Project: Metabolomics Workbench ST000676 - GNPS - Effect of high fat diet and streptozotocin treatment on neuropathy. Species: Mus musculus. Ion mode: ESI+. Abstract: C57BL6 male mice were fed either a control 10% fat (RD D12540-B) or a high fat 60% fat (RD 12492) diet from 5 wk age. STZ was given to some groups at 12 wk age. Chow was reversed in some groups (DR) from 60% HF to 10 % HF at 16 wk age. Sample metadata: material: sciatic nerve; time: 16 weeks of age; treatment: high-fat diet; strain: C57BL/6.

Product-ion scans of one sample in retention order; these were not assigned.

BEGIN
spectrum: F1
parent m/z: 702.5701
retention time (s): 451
339.2895: 100
364.2609: 44
561.5226: 43
313.2715: 34
390.2753: 19
311.2577: 8
392.2940: 7
462.2952: 6
279.2664: 5
266.2853: 4
END

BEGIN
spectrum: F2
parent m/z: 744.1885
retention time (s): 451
603.5282: 100
184.0710: 18
404.2933: 12
602.5457: 11
339.2907: 10
340.3040: 9
405.2869: 7
564.5235: 6
184.0862: 4
629.5799: 2
END

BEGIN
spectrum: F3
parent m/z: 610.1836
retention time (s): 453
610.1814: 100
575.5011: 49
355.0694: 42
339.2868: 24
311.2580: 22
313.2735: 10
281.0508: 8
337.2719: 8
221.0834: 7
266.9986: 6
END

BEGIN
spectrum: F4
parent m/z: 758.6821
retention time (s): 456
596.5957: 100
578.5853: 58
284.2953: 6
560.5730: 3
312.3279: 3
740.6245: 3
184.0737: 3
302.3056: 3
266.2843: 2
END

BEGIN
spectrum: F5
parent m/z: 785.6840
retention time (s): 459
623.6139: 100
184.0732: 94
605.6013: 60
622.6096: 16
604.5956: 13
767.6463: 10
726.4968: 3
783.1482: 2
587.6074: 2
END

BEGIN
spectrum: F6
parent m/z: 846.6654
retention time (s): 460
661.6098: 100
788.6136: 85
184.0730: 8
END

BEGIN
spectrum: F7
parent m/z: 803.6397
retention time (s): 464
803.6372: 100
785.6566: 36
606.5511: 11
184.0730: 10
623.6057: 10
605.5904: 7
641.6241: 5
622.6057: 4
624.5624: 4
604.5939: 3
END

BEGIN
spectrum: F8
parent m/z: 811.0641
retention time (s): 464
648.6263: 100
630.6152: 77
792.6668: 17
264.2677: 5
612.6045: 5
284.2935: 4
649.6308: 3
266.2819: 2
184.0726: 2
631.6192: 2
END

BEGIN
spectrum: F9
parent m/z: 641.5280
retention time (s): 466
623.6033: 100
605.6005: 38
265.2731: 22
622.6255: 14
264.2640: 13
593.5795: 8
621.6042: 8
252.2676: 8
593.6185: 7
606.5437: 6
END

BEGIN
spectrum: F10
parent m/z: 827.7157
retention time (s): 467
809.6664: 100
647.6149: 40
629.6041: 32
264.2686: 8
646.6104: 7
617.6035: 6
628.6000: 6
265.2721: 6
665.6262: 5
631.6174: 4
END

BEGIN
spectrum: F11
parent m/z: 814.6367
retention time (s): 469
184.0730: 100
185.0752: 38
796.6729: 32
812.0851: 15
125.0001: 8
184.9622: 6
652.6177: 3
86.0981: 3
737.5990: 3
END

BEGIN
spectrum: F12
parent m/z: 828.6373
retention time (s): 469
810.6680: 100
648.6152: 32
630.6038: 22
768.5157: 10
666.6315: 9
184.0727: 9
647.6130: 8
629.6024: 7
793.6694: 5
265.2718: 5
END
